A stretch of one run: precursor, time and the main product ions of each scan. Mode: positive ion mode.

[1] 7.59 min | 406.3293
m/z = 123.051, 155.011, 251.017, 258.825, 348.878, 360.266, 360.327, 361.330, 364.145, 406.333
norm. int. = 7, 7, 5, 5, 5, 6, 20, 6, 5, 100

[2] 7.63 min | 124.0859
m/z = 83.061, 97.103, 115.955, 116.972, 124.088
norm. int. = 9, 3, 3, 3, 100

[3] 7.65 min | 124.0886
m/z = 83.060, 124.088
norm. int. = 5, 100

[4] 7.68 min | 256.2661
m/z = 80.946, 84.081, 85.028, 95.086, 107.046, 145.131, 162.115, 222.190, 239.256, 256.266
norm. int. = 4, 10, 6, 6, 5, 12, 5, 5, 6, 100

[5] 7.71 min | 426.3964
m/z = 138.125, 139.129, 166.122, 184.133, 240.266, 242.283, 380.389, 381.390, 408.382, 409.381
norm. int. = 23, 12, 11, 26, 16, 79, 13, 11, 100, 36

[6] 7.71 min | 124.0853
m/z = 83.053, 99.050, 107.055, 124.088
norm. int. = 2, 3, 2, 100

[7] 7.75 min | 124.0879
m/z = 109.927, 124.088
norm. int. = 4, 100

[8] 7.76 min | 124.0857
m/z = 83.047, 84.947, 116.947, 116.977, 124.087
norm. int. = 2, 1, 2, 2, 100

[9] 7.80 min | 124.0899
m/z = 83.062, 116.973, 124.087
norm. int. = 5, 4, 100

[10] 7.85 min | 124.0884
m/z = 83.062, 97.067, 105.954, 107.066, 115.964, 124.087
norm. int. = 2, 2, 2, 2, 1, 100

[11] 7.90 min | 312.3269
m/z = 82.945, 88.079, 105.028, 139.115, 149.049, 244.851, 253.096, 270.285, 310.315, 312.330
norm. int. = 6, 20, 5, 6, 7, 7, 7, 16, 7, 100

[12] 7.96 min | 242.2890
m/z = 85.102, 112.059, 165.168, 171.087, 184.891, 199.178, 205.193, 226.105, 226.857, 240.165
norm. int. = 100, 58, 45, 61, 66, 68, 74, 50, 53, 55

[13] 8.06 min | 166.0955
m/z = 81.039, 123.862, 124.087, 125.074, 125.091, 125.109, 141.068, 156.039, 166.098
norm. int. = 5, 20, 85, 8, 12, 7, 6, 13, 100

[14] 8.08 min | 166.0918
m/z = 82.048, 107.044, 120.082, 124.086, 125.082, 142.966, 150.067
norm. int. = 17, 18, 44, 100, 15, 14, 12

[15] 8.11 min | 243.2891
m/z = 85.103, 116.991, 119.057, 151.086, 184.902, 185.883, 243.286
norm. int. = 54, 54, 59, 35, 59, 39, 100

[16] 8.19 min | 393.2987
m/z = 109.096, 147.113, 149.023, 150.027, 151.101, 167.034, 184.897, 195.131, 381.758, 393.294
norm. int. = 7, 10, 100, 12, 7, 37, 8, 6, 10, 78

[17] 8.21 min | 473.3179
m/z = 162.907, 173.034, 229.103, 249.064, 305.130, 361.193, 362.202, 417.257, 471.328, 473.322
norm. int. = 9, 9, 9, 32, 43, 100, 41, 51, 8, 57

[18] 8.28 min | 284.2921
m/z = 97.101, 107.085, 110.073, 153.119, 201.105, 216.932, 229.895, 261.897, 271.866, 279.905
norm. int. = 65, 61, 61, 54, 61, 76, 65, 100, 59, 98

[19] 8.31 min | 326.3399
m/z = 90.976, 95.078, 126.026, 158.962, 195.977, 199.041, 266.093, 285.304, 309.238, 326.343
norm. int. = 15, 7, 6, 13, 6, 7, 6, 6, 6, 100

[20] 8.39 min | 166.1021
m/z = 84.040, 124.088, 125.070, 125.090, 148.075, 149.061
norm. int. = 9, 100, 15, 8, 9, 13

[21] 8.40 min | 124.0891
m/z = 75.028, 83.061, 84.046, 87.874, 91.043, 101.949, 124.087
norm. int. = 1, 1, 1, 1, 1, 1, 100

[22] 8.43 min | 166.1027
m/z = 120.047, 120.078, 124.087, 125.072, 149.087, 151.014
norm. int. = 7, 9, 100, 16, 6, 10

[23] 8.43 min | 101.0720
m/z = 98.007, 99.004, 101.072
norm. int. = 12, 4, 100

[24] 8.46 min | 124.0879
m/z = 83.061, 124.087
norm. int. = 2, 100

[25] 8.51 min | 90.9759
m/z = 88.005, 88.505
norm. int. = 100, 32

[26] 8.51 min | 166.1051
m/z = 82.027, 84.079, 85.040, 107.060, 123.094, 124.087, 148.090, 149.068, 149.091, 150.063
norm. int. = 4, 4, 4, 4, 6, 100, 9, 4, 4, 10

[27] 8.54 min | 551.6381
m/z = 152.119, 153.161, 180.967, 212.011, 298.350, 299.354, 346.789, 531.840, 550.039, 551.636
norm. int. = 5, 5, 5, 7, 14, 9, 6, 6, 6, 100

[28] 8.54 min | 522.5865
m/z = 184.884, 190.899, 216.922, 266.075, 284.828, 342.773, 396.092, 437.295, 520.587, 522.593
norm. int. = 12, 34, 7, 8, 10, 8, 10, 7, 7, 100

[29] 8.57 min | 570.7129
m/z = 117.092, 270.292, 282.277, 351.904, 370.346, 425.318, 427.191, 508.163, 568.568, 570.720
norm. int. = 12, 10, 23, 11, 11, 10, 11, 12, 15, 100

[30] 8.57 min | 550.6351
m/z = 186.125, 287.112, 296.336, 298.348, 299.306, 299.349, 303.290, 446.708, 544.578, 550.627
norm. int. = 2, 3, 3, 4, 3, 3, 2, 3, 3, 100

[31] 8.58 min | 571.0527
m/z = 184.891, 215.147, 244.164, 300.290, 322.210, 354.801, 554.369, 568.562, 569.081, 571.054
norm. int. = 12, 10, 11, 10, 7, 10, 9, 13, 8, 100

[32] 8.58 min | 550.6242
m/z = 87.044, 175.138, 184.890, 216.929, 282.279, 298.348, 320.958, 336.402, 547.347, 550.630
norm. int. = 3, 2, 3, 4, 4, 6, 2, 3, 3, 100

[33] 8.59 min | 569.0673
m/z = 175.128, 184.888, 282.278, 300.283, 311.311, 332.224, 339.297, 342.769, 362.926, 563.391
norm. int. = 85, 100, 83, 87, 92, 64, 87, 62, 70, 79

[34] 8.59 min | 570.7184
m/z = 81.031, 115.074, 117.093, 175.142, 215.143, 233.181, 264.268, 300.292, 568.561, 570.720
norm. int. = 9, 6, 7, 4, 5, 4, 5, 6, 9, 100

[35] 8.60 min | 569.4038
m/z = 117.090, 175.135, 184.065, 213.110, 227.184, 247.830, 282.278, 302.243, 344.778, 416.235
norm. int. = 100, 70, 41, 48, 44, 62, 86, 76, 59, 48

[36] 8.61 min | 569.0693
m/z = 81.033, 183.036, 184.889, 186.122, 213.123, 215.142, 305.870, 311.279, 513.258, 561.375
norm. int. = 100, 52, 77, 54, 62, 62, 54, 54, 74, 71

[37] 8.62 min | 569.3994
m/z = 81.033, 117.087, 118.097, 149.051, 186.122, 215.146, 233.173, 247.832, 282.282, 352.801
norm. int. = 100, 75, 46, 46, 47, 43, 42, 75, 50, 82

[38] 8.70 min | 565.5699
m/z = 81.033, 117.095, 244.167, 282.277, 299.309, 300.290, 310.309, 425.734, 563.377, 565.572
norm. int. = 17, 25, 23, 75, 21, 25, 34, 17, 30, 100

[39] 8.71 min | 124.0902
m/z = 83.060, 84.064, 95.058, 124.087
norm. int. = 4, 1, 1, 100

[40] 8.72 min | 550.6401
m/z = 184.888, 190.903, 252.273, 279.249, 294.251, 298.344, 313.287, 384.739, 420.906, 548.372
norm. int. = 17, 23, 11, 12, 11, 100, 11, 13, 14, 19

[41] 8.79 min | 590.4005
m/z = 81.031, 117.090, 175.133, 186.123, 215.144, 244.162, 587.549, 588.388, 588.554, 590.400
norm. int. = 4, 5, 3, 4, 7, 4, 73, 3, 36, 100

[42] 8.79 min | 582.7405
m/z = 81.033, 117.089, 175.131, 215.149, 244.161, 247.833, 248.167, 299.143, 446.708, 579.659
norm. int. = 100, 93, 96, 67, 83, 80, 79, 72, 72, 77

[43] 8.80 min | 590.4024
m/z = 117.091, 186.125, 247.833, 587.549, 588.554, 590.402
norm. int. = 3, 3, 4, 100, 42, 87

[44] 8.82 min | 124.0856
m/z = 83.059, 84.047, 107.043, 109.050, 124.087
norm. int. = 3, 1, 1, 1, 100

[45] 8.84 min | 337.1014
m/z = 99.047, 144.136, 169.033, 200.854, 261.148, 273.028, 273.882, 277.127, 335.220, 337.104
norm. int. = 4, 4, 12, 5, 4, 4, 5, 4, 5, 100

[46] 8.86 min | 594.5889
m/z = 236.239, 264.271, 265.275, 282.276, 558.565, 576.571, 577.578, 591.001, 591.068, 591.407
norm. int. = 46, 82, 15, 11, 13, 100, 42, 12, 21, 32

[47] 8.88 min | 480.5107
m/z = 80.947, 184.892, 223.089, 242.251, 243.941, 313.278, 343.779, 464.462, 478.347, 480.515
norm. int. = 8, 16, 6, 6, 6, 5, 5, 10, 5, 100

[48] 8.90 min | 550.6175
m/z = 184.893, 190.900, 208.919, 242.114, 247.809, 298.344, 299.349, 403.286, 434.785, 548.410
norm. int. = 37, 36, 28, 23, 25, 100, 44, 26, 22, 27

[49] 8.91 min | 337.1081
m/z = 85.095, 97.102, 151.025, 155.060, 170.094, 218.898, 225.023, 268.997, 269.092, 337.107
norm. int. = 5, 6, 4, 4, 5, 5, 4, 5, 4, 100

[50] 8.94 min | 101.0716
m/z = 84.042, 101.071
norm. int. = 5, 100

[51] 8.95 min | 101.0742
m/z = 100.075, 100.096, 100.112, 101.070, 101.136
norm. int. = 13, 3, 10, 100, 4

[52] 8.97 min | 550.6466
m/z = 80.947, 208.131, 223.875, 272.968, 298.349, 299.360, 547.368, 548.343, 548.605, 548.694
norm. int. = 23, 13, 13, 15, 100, 27, 14, 18, 26, 14

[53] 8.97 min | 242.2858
m/z = 85.102, 112.050, 144.055, 170.087, 184.881, 225.154, 242.288
norm. int. = 4, 4, 4, 5, 11, 4, 100

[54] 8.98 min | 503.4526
m/z = 99.080, 190.912, 224.201, 302.800, 318.998, 332.941, 442.910, 484.032, 501.318, 503.460
norm. int. = 8, 9, 10, 8, 10, 9, 8, 9, 9, 100

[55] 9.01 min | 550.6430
m/z = 184.884, 190.894, 216.923, 226.948, 298.349, 299.348, 307.205, 313.320, 507.110, 547.521
norm. int. = 10, 23, 16, 12, 100, 27, 10, 10, 13, 12

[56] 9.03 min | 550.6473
m/z = 184.889, 262.249, 270.847, 278.728, 280.263, 297.279, 298.347, 299.366, 441.081, 535.496
norm. int. = 14, 22, 13, 14, 18, 21, 100, 18, 21, 14

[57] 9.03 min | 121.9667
m/z = 120.968, 121.966, 122.061, 122.098
norm. int. = 12, 62, 23, 100

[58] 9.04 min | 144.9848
m/z = 121.966, 131.962, 144.981
norm. int. = 100, 13, 24

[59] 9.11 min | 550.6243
m/z = 87.045, 158.968, 184.891, 190.899, 216.926, 298.345, 326.873, 394.403, 530.844, 550.629
norm. int. = 1, 3, 3, 2, 5, 11, 2, 2, 2, 100

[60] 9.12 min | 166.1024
m/z = 83.059, 84.047, 121.087, 123.092, 124.057, 124.087, 125.078, 126.086, 148.083, 149.074
norm. int. = 6, 5, 5, 4, 5, 100, 6, 5, 5, 5

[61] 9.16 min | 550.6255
m/z = 80.947, 156.023, 158.962, 243.939, 296.335, 298.351, 299.352, 446.728, 547.367, 550.628
norm. int. = 2, 2, 2, 2, 2, 12, 2, 2, 2, 100

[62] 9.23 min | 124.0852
m/z = 83.061, 84.058, 124.087
norm. int. = 2, 1, 100

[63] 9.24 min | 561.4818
m/z = 90.978, 158.963, 168.039, 226.951, 282.285, 310.307, 558.476, 559.376, 559.514, 561.488
norm. int. = 32, 38, 17, 72, 22, 26, 18, 71, 76, 100

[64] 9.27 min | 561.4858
m/z = 90.979, 107.970, 226.953, 282.282, 310.309, 481.862, 558.476, 559.382, 559.514, 561.480
norm. int. = 14, 9, 31, 11, 18, 9, 14, 58, 32, 100

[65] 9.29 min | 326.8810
m/z = 84.089, 90.977, 132.988, 152.053, 158.966, 162.906, 190.903, 233.895, 282.883, 290.211
norm. int. = 5, 100, 5, 7, 42, 5, 13, 5, 5, 6

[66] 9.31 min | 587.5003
m/z = 80.949, 82.947, 90.973, 170.036, 184.892, 311.294, 352.799, 352.900, 585.488, 587.506
norm. int. = 7, 9, 8, 8, 9, 11, 21, 12, 21, 100

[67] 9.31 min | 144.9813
m/z = 121.966, 123.967, 131.962, 144.982
norm. int. = 100, 3, 11, 26

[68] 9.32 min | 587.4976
m/z = 184.888, 216.931, 248.864, 414.761, 420.790, 584.496, 585.390, 585.434, 585.490, 587.502
norm. int. = 19, 11, 8, 6, 6, 16, 6, 7, 28, 100

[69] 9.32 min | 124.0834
m/z = 83.059
norm. int. = 100

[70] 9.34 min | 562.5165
m/z = 151.168, 158.961, 226.953, 264.269, 282.280, 544.514, 545.505, 559.520, 560.380, 560.519
norm. int. = 22, 27, 38, 100, 25, 41, 20, 61, 33, 20

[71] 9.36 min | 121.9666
m/z = 83.060, 120.166, 121.965
norm. int. = 10, 19, 100

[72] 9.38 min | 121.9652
m/z = 103.955, 121.966
norm. int. = 6, 100

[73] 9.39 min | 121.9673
m/z = 94.070, 121.966
norm. int. = 7, 100

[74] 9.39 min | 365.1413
m/z = 80.947, 90.978, 158.965, 181.084, 184.891, 208.085, 226.953, 307.154, 347.184, 365.137
norm. int. = 9, 14, 24, 9, 9, 9, 41, 8, 9, 100

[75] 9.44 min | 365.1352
m/z = 90.975, 94.064, 97.099, 98.039, 158.969, 226.952, 248.001, 311.971, 363.169, 365.139
norm. int. = 7, 6, 5, 6, 16, 29, 6, 6, 5, 100

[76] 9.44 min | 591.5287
m/z = 216.925, 311.298, 312.305, 352.798, 588.495, 588.547, 588.893, 589.376, 589.524, 591.523
norm. int. = 18, 57, 17, 21, 24, 44, 16, 29, 100, 18

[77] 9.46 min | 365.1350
m/z = 90.975, 158.959, 168.038, 184.887, 216.091, 226.947, 319.057, 349.207, 363.206, 365.139
norm. int. = 18, 7, 6, 18, 11, 12, 10, 8, 8, 100

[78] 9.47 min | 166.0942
m/z = 109.074, 110.056, 120.020, 120.080, 124.088, 125.088, 126.086, 150.066, 151.015, 166.097
norm. int. = 4, 5, 4, 10, 75, 4, 6, 4, 5, 100

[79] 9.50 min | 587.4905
m/z = 126.104, 163.138, 247.237, 311.297, 453.371, 565.870, 584.060, 584.407, 584.727, 585.450
norm. int. = 17, 18, 23, 100, 20, 19, 23, 18, 60, 20

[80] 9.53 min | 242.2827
m/z = 85.104, 127.976, 152.966, 168.082, 172.982, 174.015, 175.033, 195.968, 227.206, 242.285
norm. int. = 12, 4, 5, 5, 4, 4, 7, 5, 4, 100

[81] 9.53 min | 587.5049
m/z = 168.037, 299.139, 351.018, 352.891, 584.059, 584.396, 584.730, 585.079, 585.411, 587.497
norm. int. = 11, 10, 12, 11, 33, 74, 52, 13, 11, 100

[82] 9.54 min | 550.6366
m/z = 216.924, 226.954, 296.329, 298.344, 299.349, 378.726, 412.787, 414.270, 483.139, 547.343
norm. int. = 23, 18, 13, 100, 23, 13, 13, 12, 12, 13

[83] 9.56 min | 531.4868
m/z = 80.948, 90.977, 134.091, 158.966, 200.953, 222.972, 226.950, 294.940, 529.364, 531.488
norm. int. = 3, 15, 3, 11, 3, 3, 39, 5, 3, 100

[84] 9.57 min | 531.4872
m/z = 90.977, 132.986, 158.964, 190.019, 191.900, 226.953, 362.938, 364.912, 529.456, 531.487
norm. int. = 4, 1, 6, 2, 1, 11, 1, 1, 2, 100

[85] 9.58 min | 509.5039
m/z = 229.888, 254.248, 255.255, 263.961, 282.277, 283.284, 284.277, 299.284, 491.526, 509.508
norm. int. = 11, 100, 14, 12, 94, 21, 15, 11, 12, 72

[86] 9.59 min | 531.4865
m/z = 90.977, 123.942, 158.964, 226.837, 226.953, 294.946, 396.943, 465.230, 529.340, 531.487
norm. int. = 3, 1, 6, 1, 16, 1, 1, 1, 1, 100

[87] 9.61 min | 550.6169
m/z = 80.945, 90.977, 158.964, 216.918, 226.952, 295.261, 296.285, 298.348, 299.302, 484.988
norm. int. = 21, 28, 10, 24, 35, 12, 13, 100, 11, 12

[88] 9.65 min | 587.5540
m/z = 90.977, 231.073, 249.110, 348.251, 352.797, 352.897, 355.881, 584.733, 585.300, 587.549
norm. int. = 10, 8, 7, 12, 9, 14, 8, 6, 7, 100

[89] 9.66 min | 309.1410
m/z = 80.947, 83.011, 86.989, 151.008, 158.963, 200.896, 242.131, 273.079, 307.148, 307.195
norm. int. = 85, 63, 63, 68, 68, 83, 83, 76, 66, 100

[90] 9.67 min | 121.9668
m/z = 82.934, 83.060, 121.965
norm. int. = 5, 5, 100

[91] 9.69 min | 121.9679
m/z = 105.069, 112.007, 121.965
norm. int. = 7, 8, 100

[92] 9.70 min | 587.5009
m/z = 184.889, 195.976, 226.949, 294.166, 331.258, 352.904, 366.012, 533.461, 585.581, 587.500
norm. int. = 3, 3, 5, 4, 4, 7, 3, 3, 3, 100

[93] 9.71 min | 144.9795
m/z = 121.966, 123.964, 131.962, 144.982
norm. int. = 100, 4, 12, 22

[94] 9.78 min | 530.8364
m/z = 80.947, 90.978, 158.962, 191.009, 226.921, 226.950, 227.960, 281.267, 319.309, 362.919
norm. int. = 8, 17, 22, 8, 12, 100, 9, 5, 5, 8

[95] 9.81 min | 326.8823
m/z = 90.955, 90.977, 118.972, 158.963, 190.902, 190.971, 191.052, 193.008, 208.897
norm. int. = 5, 100, 3, 62, 6, 4, 3, 3, 4

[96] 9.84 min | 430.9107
m/z = 90.976, 158.964, 193.085, 216.925, 226.950, 229.071, 400.417, 428.248, 428.305, 429.286
norm. int. = 35, 25, 6, 10, 100, 5, 6, 6, 9, 18

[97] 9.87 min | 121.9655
m/z = 116.794, 121.965
norm. int. = 17, 100

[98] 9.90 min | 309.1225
m/z = 90.975, 163.072, 220.146, 222.028, 222.983, 239.128, 241.044, 293.298, 307.138, 307.175
norm. int. = 44, 41, 35, 44, 49, 52, 100, 44, 70, 49

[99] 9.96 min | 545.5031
m/z = 80.948, 158.968, 226.947, 298.344, 308.946, 371.943, 418.997, 431.882, 543.395, 545.499
norm. int. = 19, 22, 38, 28, 15, 18, 15, 21, 18, 100

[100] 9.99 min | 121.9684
m/z = 83.061, 121.967
norm. int. = 6, 100

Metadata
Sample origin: Homo sapiens
Instrument: impact
Study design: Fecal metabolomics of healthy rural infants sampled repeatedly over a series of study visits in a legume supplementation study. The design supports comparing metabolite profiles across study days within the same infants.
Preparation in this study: Dry fecal swabs extracted with ethanol-water (9:1), internal standards sulfamethizole and sulfachloropyridazine; C18 reverse-phase UHPLC, Bruker Maxis Impact HD, ESI positive LC-MS/MS.
Run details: extract: ethanol-water (9:1); clinical group: healthy; method: C18 reverse phase, ESI positive, Maxis Impact HD; time: day 12; material: feces
Project: Malawi Legume Study
